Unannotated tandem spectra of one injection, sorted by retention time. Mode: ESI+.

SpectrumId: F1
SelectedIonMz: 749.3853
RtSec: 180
peaks:
- [244.1653, 7]
- [247.1765, 8]
- [334.2076, 11]
- [465.2285, 7]
- [737.4026, 100]
- [738.4052, 38]
- [739.4094, 11]
- [746.3547, 7]
- [747.3565, 8]

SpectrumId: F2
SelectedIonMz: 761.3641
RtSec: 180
peaks:
- [70.0647, 4]
- [157.0961, 7]
- [185.0921, 4]
- [247.1764, 5]
- [441.1957, 4]
- [489.1859, 4]
- [737.3990, 4]
- [758.3725, 10]
- [759.3784, 8]
- [761.3598, 100]

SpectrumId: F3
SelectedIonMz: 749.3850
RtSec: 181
peaks:
- [70.0648, 4]
- [217.1337, 4]
- [244.1646, 10]
- [247.1767, 6]
- [334.2081, 8]
- [465.2283, 6]
- [737.4023, 100]
- [738.4045, 36]
- [739.4076, 8]
- [746.3517, 7]
- [747.3560, 11]

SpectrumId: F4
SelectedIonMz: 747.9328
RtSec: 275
peaks:
- [70.0645, 10]
- [120.0797, 3]
- [127.0859, 5]
- [155.0806, 16]
- [183.1485, 7]
- [211.1436, 10]
- [215.1387, 3]
- [217.1335, 3]
- [229.1543, 100]
- [230.1129, 2]
- [230.1575, 12]
- [244.1651, 10]
- [245.1291, 3]
- [263.1383, 2]
- [274.1548, 3]
- [284.1401, 2]
- [286.1747, 3]
- [302.1507, 8]
- [308.1962, 5]
- [357.1109, 4]
- [376.2229, 6]
- [383.2303, 2]
- [399.2036, 3]
- [409.2440, 3]
- [421.2805, 2]
- [530.2961, 86]
- [531.2997, 28]
- [532.3026, 5]

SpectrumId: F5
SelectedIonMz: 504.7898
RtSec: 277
peaks:
- [70.0646, 23]
- [72.0804, 5]
- [86.0963, 5]
- [101.0707, 5]
- [115.0862, 3]
- [133.0602, 5]
- [169.1328, 2]
- [197.1285, 3]
- [198.1241, 4]
- [213.0865, 8]
- [226.1180, 13]
- [230.1131, 100]
- [231.1166, 8]
- [243.1336, 3]
- [325.1860, 3]
- [329.1823, 2]
- [339.2019, 7]
- [468.2448, 4]
- [504.7903, 5]

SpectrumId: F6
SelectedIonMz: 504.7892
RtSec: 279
peaks:
- [70.0646, 26]
- [72.0802, 4]
- [86.0958, 3]
- [101.0704, 4]
- [115.0860, 3]
- [133.0602, 4]
- [169.1342, 3]
- [197.1275, 4]
- [198.1242, 3]
- [213.0863, 9]
- [226.1188, 16]
- [229.1548, 3]
- [230.1131, 100]
- [231.1158, 11]
- [243.1331, 2]
- [325.1865, 3]
- [329.1818, 2]
- [339.2028, 7]
- [468.2449, 5]
- [504.7911, 3]

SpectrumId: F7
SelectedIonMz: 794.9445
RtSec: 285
peaks:
- [70.0647, 3]
- [120.0804, 3]
- [127.0863, 3]
- [155.0812, 13]
- [229.1542, 100]
- [230.1579, 13]
- [274.1551, 3]
- [302.1500, 10]
- [376.2237, 7]
- [399.2025, 3]
- [530.2965, 64]
- [531.3001, 19]
- [532.3030, 4]

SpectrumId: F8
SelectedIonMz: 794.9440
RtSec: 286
peaks:
- [70.0647, 3]
- [120.0801, 3]
- [127.0861, 4]
- [155.0810, 14]
- [229.1543, 100]
- [230.1572, 11]
- [274.1549, 3]
- [302.1494, 9]
- [376.2234, 7]
- [399.2033, 3]
- [530.2968, 66]
- [531.3004, 19]
- [532.3030, 3]

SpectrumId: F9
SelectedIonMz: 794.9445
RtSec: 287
peaks:
- [70.0647, 2]
- [120.0804, 2]
- [127.0862, 4]
- [155.0813, 13]
- [229.1541, 100]
- [230.1578, 12]
- [274.1552, 3]
- [302.1503, 10]
- [376.2232, 6]
- [399.2018, 2]
- [530.2970, 68]
- [531.2999, 20]
- [532.3018, 4]

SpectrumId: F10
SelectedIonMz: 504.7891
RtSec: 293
peaks:
- [70.0648, 22]
- [72.0802, 4]
- [86.0960, 3]
- [101.0707, 4]
- [115.0861, 3]
- [133.0606, 4]
- [169.1333, 2]
- [197.1284, 5]
- [198.1244, 4]
- [213.0869, 9]
- [226.1185, 16]
- [227.1217, 2]
- [229.1547, 2]
- [230.1132, 100]
- [231.1161, 10]
- [325.1871, 4]
- [329.1826, 3]
- [339.2033, 6]
- [438.2707, 2]
- [468.2458, 5]
- [504.7891, 3]

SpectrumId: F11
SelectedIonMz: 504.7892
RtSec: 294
peaks:
- [70.0647, 22]
- [72.0803, 4]
- [86.0958, 3]
- [101.0705, 5]
- [115.0864, 3]
- [133.0602, 4]
- [169.1328, 3]
- [197.1286, 5]
- [198.1239, 4]
- [213.0869, 9]
- [226.1183, 16]
- [230.1130, 100]
- [231.1162, 10]
- [325.1871, 4]
- [329.1820, 3]
- [339.2027, 6]
- [438.2715, 2]
- [468.2455, 5]
- [504.7889, 4]

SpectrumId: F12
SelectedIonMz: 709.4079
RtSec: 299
peaks:
- [70.0647, 16]
- [101.0711, 5]
- [155.0817, 6]
- [183.1489, 4]
- [211.1441, 5]
- [215.1388, 100]
- [216.1429, 9]
- [226.1180, 4]
- [229.1551, 30]
- [230.1131, 4]
- [230.1569, 5]
- [316.1862, 10]
- [326.2075, 7]
- [340.1617, 6]
- [425.2472, 4]
- [453.2451, 10]
- [530.2986, 17]
- [531.2988, 4]
- [566.3292, 28]
- [567.3318, 8]
- [700.3981, 6]
- [709.4044, 32]

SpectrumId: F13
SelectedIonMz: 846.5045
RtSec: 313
peaks:
- [114.0550, 3]
- [116.0703, 3]
- [131.0813, 11]
- [149.0918, 4]
- [197.1283, 6]
- [215.1392, 3]
- [257.1860, 2]
- [275.1964, 100]
- [276.1997, 14]
- [376.2235, 3]
- [473.2772, 8]
- [572.3456, 32]
- [573.3487, 10]

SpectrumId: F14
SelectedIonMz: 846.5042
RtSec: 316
peaks:
- [114.0547, 3]
- [116.0705, 3]
- [131.0814, 11]
- [149.0920, 5]
- [197.1286, 3]
- [215.1389, 3]
- [257.1866, 2]
- [275.1966, 100]
- [276.2002, 13]
- [473.2769, 3]
- [572.3459, 17]
- [573.3487, 6]

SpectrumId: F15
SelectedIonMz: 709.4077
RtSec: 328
peaks:
- [70.0646, 16]
- [86.0958, 3]
- [101.0713, 5]
- [169.1342, 3]
- [183.1488, 10]
- [211.1442, 9]
- [215.1388, 100]
- [216.1427, 12]
- [226.1179, 3]
- [227.1027, 3]
- [229.1537, 4]
- [230.1136, 5]
- [244.1289, 5]
- [316.1873, 10]
- [332.1956, 4]
- [340.1613, 4]
- [376.2220, 5]
- [391.2356, 3]
- [453.2469, 8]
- [538.3330, 4]
- [545.2939, 3]
- [566.3303, 23]
- [567.3334, 9]
- [602.3406, 3]
- [602.8385, 3]
- [700.4017, 5]
- [700.9044, 5]
- [709.4043, 23]

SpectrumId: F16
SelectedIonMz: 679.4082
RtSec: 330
peaks:
- [70.0648, 6]
- [72.0807, 2]
- [116.0702, 5]
- [183.1497, 3]
- [211.1448, 2]
- [213.1232, 100]
- [214.1266, 11]
- [312.1908, 3]
- [679.4040, 7]

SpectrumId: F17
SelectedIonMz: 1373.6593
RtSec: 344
peaks:
- [229.1549, 1]
- [440.2509, 12]
- [441.2527, 3]
- [553.3371, 2]
- [934.4149, 10]
- [935.4182, 5]
- [936.4214, 1]
- [1145.5156, 1]
- [1373.6591, 100]

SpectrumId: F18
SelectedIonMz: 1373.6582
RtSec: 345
peaks:
- [229.1542, 1]
- [440.2509, 11]
- [441.2546, 2]
- [553.3355, 1]
- [916.4036, 1]
- [934.4150, 9]
- [935.4190, 4]
- [1373.6602, 100]

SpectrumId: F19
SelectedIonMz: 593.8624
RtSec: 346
peaks:
- [70.0649, 16]
- [72.0807, 3]
- [86.0967, 3]
- [115.0869, 2]
- [116.0699, 3]
- [130.0497, 3]
- [147.0765, 17]
- [183.1498, 4]
- [186.1234, 6]
- [211.1454, 4]
- [212.1028, 2]
- [214.1191, 3]
- [226.1190, 9]
- [227.1029, 4]
- [244.1291, 100]
- [245.1320, 13]
- [310.2131, 3]
- [325.1881, 10]
- [438.2715, 3]
- [593.8615, 14]

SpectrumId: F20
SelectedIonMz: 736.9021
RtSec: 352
peaks:
- [70.0646, 24]
- [133.0605, 4]
- [155.0814, 4]
- [183.1485, 7]
- [211.1442, 5]
- [213.0871, 8]
- [213.1233, 26]
- [215.1374, 4]
- [217.1335, 10]
- [226.1533, 4]
- [227.1029, 15]
- [229.1541, 11]
- [230.1137, 84]
- [231.1163, 8]
- [244.1294, 5]
- [244.1663, 4]
- [245.1280, 11]
- [326.1728, 13]
- [337.2245, 10]
- [365.2207, 5]
- [491.2512, 6]
- [735.3723, 24]
- [736.9000, 100]

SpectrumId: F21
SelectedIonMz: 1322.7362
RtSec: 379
peaks:
- [298.1756, 1]
- [376.1865, 2]
- [395.2638, 1]
- [397.2443, 6]
- [398.2467, 1]
- [455.2645, 2]
- [496.3121, 13]
- [497.3163, 3]
- [583.3231, 7]
- [584.3268, 1]
- [593.3660, 2]
- [827.4280, 30]
- [828.4310, 13]
- [829.4351, 3]
- [926.4992, 2]
- [950.5707, 3]
- [951.5721, 1]
- [1078.6260, 4]
- [1079.6321, 3]
- [1322.7340, 100]

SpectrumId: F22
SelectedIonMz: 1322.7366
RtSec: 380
peaks:
- [298.1730, 1]
- [342.1804, 2]
- [397.2437, 7]
- [455.2643, 3]
- [496.3127, 12]
- [497.3155, 3]
- [583.3245, 6]
- [584.3262, 2]
- [593.3652, 3]
- [827.4279, 30]
- [828.4309, 12]
- [829.4306, 2]
- [926.4979, 2]
- [1078.6252, 4]
- [1079.6293, 3]
- [1322.7332, 100]

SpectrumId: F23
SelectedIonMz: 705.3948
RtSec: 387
peaks:
- [70.0645, 22]
- [127.0863, 4]
- [155.0803, 9]
- [183.1489, 6]
- [211.1438, 4]
- [213.0864, 7]
- [229.1539, 40]
- [230.1129, 100]
- [230.1573, 9]
- [231.1156, 11]
- [310.2110, 6]
- [337.2225, 9]
- [530.2967, 12]
- [531.3001, 6]
- [705.3911, 24]

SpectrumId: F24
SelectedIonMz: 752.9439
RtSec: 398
peaks:
- [70.0645, 7]
- [126.0546, 3]
- [183.1484, 2]
- [195.1117, 4]
- [197.1274, 3]
- [211.1446, 4]
- [229.1547, 3]
- [263.1389, 28]
- [264.1425, 4]
- [326.2068, 2]
- [360.1915, 100]
- [361.1949, 20]
- [362.1987, 3]
- [459.2612, 3]
- [752.9395, 17]

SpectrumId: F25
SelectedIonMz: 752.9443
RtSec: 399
peaks:
- [70.0647, 8]
- [72.0803, 5]
- [126.0544, 2]
- [183.1494, 3]
- [195.1128, 2]
- [197.1283, 2]
- [211.1442, 4]
- [229.1550, 3]
- [263.1389, 34]
- [264.1423, 6]
- [308.1956, 2]
- [360.1916, 100]
- [361.1953, 22]
- [362.1962, 3]
- [459.2589, 3]
- [751.4318, 2]
- [752.9408, 14]

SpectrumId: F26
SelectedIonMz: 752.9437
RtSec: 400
peaks:
- [70.0646, 7]
- [72.0805, 3]
- [126.0550, 3]
- [195.1126, 3]
- [197.1274, 2]
- [211.1438, 3]
- [263.1390, 33]
- [264.1418, 5]
- [308.1967, 2]
- [360.1918, 100]
- [361.1950, 22]
- [362.1984, 3]
- [459.2599, 4]
- [752.9408, 13]

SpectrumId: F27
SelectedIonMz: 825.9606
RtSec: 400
peaks:
- [70.0645, 7]
- [197.1282, 9]
- [199.1080, 11]
- [227.1023, 35]
- [228.1061, 7]
- [229.1170, 10]
- [230.1136, 23]
- [245.1138, 6]
- [247.1295, 7]
- [296.1973, 19]
- [298.1755, 5]
- [301.2487, 6]
- [331.1613, 19]
- [342.1825, 6]
- [344.1818, 100]
- [345.1838, 19]
- [395.2657, 9]
- [397.2449, 7]
- [455.2660, 7]
- [472.2415, 6]
- [527.2823, 5]
- [583.3242, 21]
- [584.3276, 7]
- [626.3509, 11]
- [707.4067, 6]
- [725.4172, 54]
- [726.4227, 24]
- [825.9575, 93]

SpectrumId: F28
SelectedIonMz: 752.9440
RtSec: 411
peaks:
- [70.0647, 5]
- [195.1127, 2]
- [211.1436, 2]
- [263.1388, 28]
- [264.1417, 4]
- [360.1916, 100]
- [361.1946, 22]
- [362.1984, 3]
- [459.2599, 4]
- [752.9423, 11]

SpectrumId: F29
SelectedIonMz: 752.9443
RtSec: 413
peaks:
- [70.0647, 5]
- [72.0806, 2]
- [126.0543, 2]
- [211.1442, 2]
- [263.1387, 28]
- [264.1421, 4]
- [360.1915, 100]
- [361.1946, 22]
- [362.1973, 3]
- [459.2606, 3]
- [752.9401, 11]

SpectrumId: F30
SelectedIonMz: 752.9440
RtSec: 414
peaks:
- [70.0646, 5]
- [72.0805, 2]
- [195.1128, 2]
- [211.1435, 2]
- [263.1389, 28]
- [264.1423, 4]
- [360.1917, 100]
- [361.1949, 21]
- [362.1972, 3]
- [459.2607, 3]
- [752.9415, 11]

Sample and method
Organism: Burkholderia
Mass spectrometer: impact
This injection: strain: Burkholderia thailandensis E264; medium: LB; time: 48 h; extract: solid-phase extraction
Dataset: Burkholderia trimethoprim LB
Accession: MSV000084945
